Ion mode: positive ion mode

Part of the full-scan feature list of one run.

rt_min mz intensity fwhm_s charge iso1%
15.88 142.991 1.8e1 4 - -
15.88 217.107 1.7e1 6 - -
15.89 538.539 6.0e1 21 1 49
15.89 546.510 3.8e1 15 - -
15.89 583.604 2.6e1 4 - -
15.89 678.691 2.4e1 7 - -
15.89 103.961 2.2e1 6 - -
15.89 782.578 2.2e1 10 - -
15.89 558.507 2.0e1 4 - -
15.89 587.534 1.7e1 6 - -
15.90 608.617 5.5e1 28 1 56
15.90 622.635 5.0e1 14 - -
15.90 337.190 2.7e1 4 - -
15.90 575.540 2.5e1 8 - -
15.90 570.593 2.5e1 5 - -
15.90 674.672 2.5e1 4 - -
15.90 381.220 2.5e1 4 - -
15.90 453.788 2.1e1 6 - -
15.90 443.336 1.7e1 6 - -
15.91 564.559 6.2e1 4 - -
15.91 223.993 5.9e1 4 - -
15.91 524.526 4.8e1 27 - -
15.91 378.216 4.6e1 5 - -
15.91 508.490 3.9e1 20 - -
15.91 660.649 3.9e1 12 - -
15.91 341.930 3.7e1 7 - -
15.91 506.478 2.3e1 11 - -
15.91 647.624 2.0e1 3 - -
15.91 617.439 1.9e1 7 - -
15.92 578.571 6.9e1 25 - -
15.92 554.572 6.1e1 33 1 45
15.92 186.981 4.3e1 4 - -
15.92 596.605 4.0e1 7 - -
15.92 737.486 3.9e1 7 - -
15.92 581.591 3.4e1 16 - -
15.92 550.540 5.8e1 17 - -
15.92 494.465 2.7e1 5 - -
15.92 584.621 2.3e1 7 - -
15.92 570.603 2.2e1 11 - -
15.92 927.263 2.0e1 10 - -
15.93 610.636 4.0e1 11 - -
15.93 341.941 3.4e1 6 - -
15.93 146.986 3.3e1 4 - -
15.93 522.510 3.2e1 10 - -
15.93 563.530 2.6e1 6 - -
15.93 145.955 2.4e1 6 - -
15.94 536.522 5.7e1 27 - -
15.94 576.554 5.6e1 15 - -
15.94 565.553 3.8e1 7 - -
15.94 539.529 2.3e1 3 - -
15.94 429.305 2.0e1 6 - -
15.95 616.595 4.7e1 5 - -
15.95 548.525 4.3e1 6 - -
15.95 560.523 4.1e1 19 - -
15.95 113.018 3.5e1 14 - -
15.95 243.889 3.5e1 5 - -
15.95 650.672 3.4e1 6 - -
15.95 773.539 3.3e1 7 - -
15.95 567.580 3.0e1 5 - -
15.95 586.535 2.4e1 3 - -
15.95 692.705 2.0e1 4 - -
15.95 519.466 1.7e1 4 - -
15.96 611.484 3.8e1 5 - -
15.96 773.522 3.4e1 8 - -
15.96 512.524 3.4e1 5 - -
15.96 520.488 2.9e1 11 - -
15.96 523.518 1.7e1 3 - -
15.97 660.662 3.1e1 4 - -
15.97 523.368 2.6e1 3 - -
15.97 541.553 2.2e1 4 - -
15.97 688.675 2.0e1 6 - -
15.97 547.511 1.7e1 8 - -
15.97 492.452 1.7e1 9 - -
15.97 590.567 5.0e1 5 - -
15.97 632.616 4.6e1 29 - -
15.97 526.533 3.9e1 4 - -
15.97 586.544 2.4e1 6 - -
15.97 635.641 2.2e1 8 - -
15.97 470.477 1.6e1 3 - -
15.98 607.611 3.6e1 5 - -
15.98 676.670 2.8e1 7 - -
15.98 494.478 2.1e1 4 - -
15.98 631.605 1.8e1 7 - -
15.98 657.616 1.7e1 4 - -
15.99 141.000 5.2e1 9 - -
15.99 406.332 4.7e1 21 - -
15.99 664.680 3.5e1 13 - -
15.99 413.283 2.3e1 4 - -
15.99 615.571 2.0e1 4 - -
16.00 143.965 5.8e1 20 - -
16.00 633.432 4.2e1 5 - -
16.00 540.559 3.7e1 5 - -
16.00 223.993 3.7e1 21 - -
16.00 616.421 3.3e1 4 - -
16.00 591.565 3.0e1 3 - -
16.00 561.503 2.4e1 8 - -
16.01 602.567 4.5e1 5 - -
16.01 634.636 4.4e1 11 - -
16.01 556.583 2.5e1 4 - -
16.01 103.958 2.1e1 4 - -
16.01 714.688 2.0e1 4 - -
16.02 228.202 4.3e1 6 - -
16.02 636.653 4.0e1 9 - -
16.02 518.458 2.8e1 4 - -
16.02 615.421 2.7e1 4 - -
16.02 528.424 2.0e1 12 - -
16.02 675.690 1.7e1 6 - -
16.02 637.425 1.6e1 4 - -
16.02 521.488 1.5e1 9 - -
16.02 484.392 1.5e1 3 - -
16.02 552.556 5.9e1 11 - -
16.02 582.598 5.2e1 12 - -
16.02 596.617 4.1e1 5 - -
16.02 646.633 3.9e1 29 1 46
16.02 603.570 2.9e1 7 - -
16.02 300.912 2.7e1 14 - -
16.02 391.298 2.5e1 4 - -
16.02 498.511 2.5e1 6 - -
16.02 445.331 2.2e1 4 - -
16.02 541.563 2.0e1 7 - -
16.02 544.494 1.8e1 9 - -
16.03 624.643 3.9e1 8 - -
16.03 605.592 3.1e1 12 - -
16.03 938.600 2.5e1 5 - -
16.03 558.519 2.2e1 6 - -
16.03 523.506 1.9e1 6 - -
16.03 453.781 1.7e1 4 - -
16.04 618.599 5.3e1 13 - -
16.04 410.243 5.3e1 5 - -
16.04 275.279 3.3e1 5 - -
16.04 704.711 2.0e1 2 - -
16.05 620.616 7.1e1 10 1 54
16.05 566.571 6.7e1 43 - -
16.05 648.645 4.3e1 3 - -
16.05 222.154 4.2e1 4 - -
16.05 113.965 3.0e1 4 - -
16.05 617.590 2.9e1 7 - -
16.05 595.607 2.9e1 3 - -
16.05 715.200 2.6e1 10 - -
16.05 535.508 1.9e1 6 - -
16.05 663.472 1.9e1 6 - -
16.06 901.561 4.0e1 3 1 58
16.06 567.566 3.4e1 4 - -
16.06 595.595 3.2e1 7 - -
16.06 607.601 2.9e1 4 - -
16.06 241.891 2.8e1 6 - -
16.06 487.366 2.1e1 7 - -
16.06 385.295 1.9e1 4 - -
16.06 284.922 1.7e1 5 - -
16.07 182.977 6.7e1 8 - -
16.07 141.000 4.3e1 13 - -
16.07 811.504 4.2e1 4 - -
16.07 646.635 3.8e1 7 - -
16.08 564.551 6.1e1 5 - -
16.08 676.686 2.6e1 8 - -
16.08 661.657 1.8e1 10 - -
16.08 615.437 1.8e1 4 - -
16.08 686.677 1.6e1 6 - -
16.08 568.590 6.1e1 5 - -
16.08 576.562 5.4e1 9 - -
16.08 555.581 2.7e1 7 - -
16.08 466.436 2.0e1 4 - -
16.08 677.702 1.6e1 5 - -
16.09 606.607 5.8e1 13 - -
16.09 589.558 2.9e1 3 - -
16.09 623.637 2.8e1 6 - -
16.09 587.536 2.6e1 10 - -
16.10 582.597 5.5e1 6 - -
16.10 590.574 5.4e1 12 - -
16.10 937.591 2.5e1 3 - -
16.10 804.555 2.4e1 4 - -
16.10 556.588 2.2e1 5 - -
16.10 692.710 2.0e1 6 - -
16.10 670.620 1.8e1 6 - -
16.10 525.525 1.8e1 3 - -
16.10 341.264 1.7e1 7 - -
16.10 102.131 1.7e1 7 - -
16.11 634.633 4.9e1 23 1 51
16.11 610.632 3.5e1 4 - -
16.11 520.496 2.9e1 7 - -
16.11 645.626 2.4e1 3 - -
16.11 927.257 1.7e1 5 - -
16.11 217.110 1.6e1 4 - -
16.11 533.493 1.6e1 3 - -
16.12 578.579 5.8e1 6 - -
16.12 616.582 4.6e1 14 1 51
16.12 602.572 4.0e1 7 - -
16.12 103.958 2.3e1 6 - -
16.12 684.641 1.8e1 11 - -
16.12 115.966 1.6e1 4 - -
16.13 243.889 2.8e1 6 - -
16.13 607.601 2.8e1 4 - -
16.13 399.320 2.6e1 3 - -
16.13 498.500 2.6e1 4 - -
16.13 158.967 2.1e1 7 - -
16.13 443.339 1.9e1 5 - -
16.13 567.578 3.2e1 3 - -
16.13 341.944 2.8e1 4 - -
16.13 531.453 2.4e1 4 - -
16.13 782.566 1.7e1 8 - -
